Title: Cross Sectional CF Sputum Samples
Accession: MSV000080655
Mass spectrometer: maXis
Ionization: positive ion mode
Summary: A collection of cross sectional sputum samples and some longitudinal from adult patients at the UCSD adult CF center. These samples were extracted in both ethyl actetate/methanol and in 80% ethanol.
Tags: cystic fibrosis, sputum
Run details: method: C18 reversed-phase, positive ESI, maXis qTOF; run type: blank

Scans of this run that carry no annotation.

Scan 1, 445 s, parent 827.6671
128.954 [14] 134.999 [13] 162.986 [13] 176.065 [12] 183.138 [13] 184.072 [100] 184.121 [14] 185.071 [11] 210.969 [11] 233.068 [14]
246.091 [12] 446.948 [11] 562.932 [13] 565.860 [12] 590.835 [12] 602.760 [14] 628.370 [13] 745.866 [12]

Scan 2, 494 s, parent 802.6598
98.990 [11] 133.089 [13] 184.074 [100] 186.076 [11] 192.051 [9] 196.863 [11] 216.936 [13] 257.098 [9] 262.945 [10] 362.913 [10]
366.136 [10] 464.790 [12] 470.939 [10] 484.906 [13] 584.779 [9] 597.864 [10] 800.660 [9] 802.653 [11]

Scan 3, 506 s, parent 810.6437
162.905 [12] 184.074 [100] 208.001 [14] 216.930 [14] 240.103 [13] 260.998 [13] 269.986 [16] 331.293 [12] 336.929 [12] 339.291 [17]
363.307 [13] 392.911 [14] 425.796 [12] 455.906 [13] 472.351 [12] 578.910 [13] 588.809 [13] 635.847 [14]

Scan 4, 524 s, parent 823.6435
57.004 [12] 124.999 [10] 128.954 [11] 134.026 [9] 176.028 [10] 184.072 [100] 184.102 [15] 185.079 [11] 186.060 [9] 275.026 [10]
336.983 [12] 353.709 [12] 409.196 [9] 514.290 [10] 596.445 [10] 604.747 [9] 639.589 [10] 730.032 [12]

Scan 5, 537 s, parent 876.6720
184.013 [11] 184.074 [100] 287.164 [10] 296.102 [10] 364.931 [13] 374.833 [12] 385.152 [11] 408.385 [13] 413.765 [11] 452.817 [11]
471.172 [10] 506.700 [12] 519.253 [10] 535.426 [11] 551.557 [10] 670.632 [17] 733.001 [11] 816.593 [14]

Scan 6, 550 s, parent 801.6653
124.147 [8] 127.146 [7] 135.001 [9] 140.901 [8] 184.074 [100] 185.070 [8] 186.079 [11] 224.050 [7] 234.972 [8] 265.248 [7]
292.910 [8] 296.904 [8] 311.893 [8] 314.760 [7] 337.123 [8] 396.925 [8] 476.677 [7] 619.597 [7]

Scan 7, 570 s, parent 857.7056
86.096 [8] 98.982 [9] 184.073 [100] 184.114 [8] 186.079 [8] 206.889 [7] 216.918 [8] 233.034 [8] 256.872 [7] 270.977 [8]
352.805 [11] 357.165 [8] 389.294 [7] 527.949 [7] 735.527 [9] 743.132 [8] 854.702 [9] 857.698 [14]

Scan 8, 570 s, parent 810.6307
109.108 [13] 133.989 [13] 150.115 [11] 162.994 [11] 164.008 [12] 184.073 [100] 208.000 [17] 226.952 [13] 290.939 [11] 337.271 [21]
440.808 [10] 450.725 [12] 472.359 [11] 499.406 [16] 511.719 [11] 628.544 [10] 664.268 [13] 793.571 [10]

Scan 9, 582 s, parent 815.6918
111.121 [10] 120.969 [9] 124.087 [10] 135.001 [10] 147.018 [12] 165.826 [10] 184.074 [100] 185.079 [14] 208.000 [10] 241.130 [11]
246.993 [9] 292.103 [9] 360.773 [9] 369.796 [10] 558.160 [11] 560.016 [9] 629.537 [12] 633.638 [9]

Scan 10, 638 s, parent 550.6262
139.146 [12] 147.013 [13] 158.958 [15] 168.045 [13] 191.025 [15] 206.889 [14] 216.922 [15] 290.933 [13] 296.898 [11] 327.847 [11]
328.946 [14] 340.199 [12] 345.145 [12] 358.896 [12] 481.725 [13] 494.850 [14] 497.006 [11] 550.629 [100]

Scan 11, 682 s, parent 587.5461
90.975 [15] 104.006 [14] 123.037 [16] 135.001 [16] 147.016 [13] 160.030 [17] 216.921 [14] 226.947 [22] 227.949 [15] 228.949 [15]
233.024 [16] 257.905 [14] 324.887 [14] 325.134 [16] 336.841 [17] 343.046 [16] 475.262 [14] 587.545 [100]

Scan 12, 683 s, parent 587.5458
82.945 [26] 132.985 [18] 133.086 [13] 160.058 [14] 176.064 [22] 177.066 [14] 185.894 [16] 200.953 [14] 213.015 [14] 216.925 [19]
226.954 [18] 233.019 [14] 253.933 [18] 255.062 [15] 300.948 [15] 346.782 [14] 419.938 [17] 587.545 [100]

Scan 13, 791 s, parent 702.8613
158.962 [23] 192.925 [13] 206.894 [13] 216.841 [11] 216.919 [26] 226.950 [100] 226.980 [11] 227.955 [12] 274.887 [12] 279.278 [12]
294.937 [13] 302.799 [13] 318.938 [12] 336.924 [11] 362.922 [32] 408.942 [12] 468.022 [14] 555.700 [12]

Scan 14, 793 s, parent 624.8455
158.961 [25] 160.035 [14] 184.890 [15] 201.091 [13] 216.923 [36] 217.941 [14] 218.915 [15] 226.950 [100] 227.956 [16] 238.952 [13]
264.846 [16] 284.904 [15] 310.829 [14] 329.298 [14] 352.896 [15] 362.929 [13] 371.154 [13] 622.022 [16]

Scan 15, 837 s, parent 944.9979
124.036 [49] 135.003 [62] 175.032 [41] 181.115 [50] 445.054 [48] 549.188 [49] 572.985 [41] 695.543 [65] 731.500 [41] 767.657 [41]
773.744 [57] 810.749 [44] 813.570 [44] 825.561 [48] 841.539 [42] 851.670 [50] 859.607 [46] 944.993 [100]
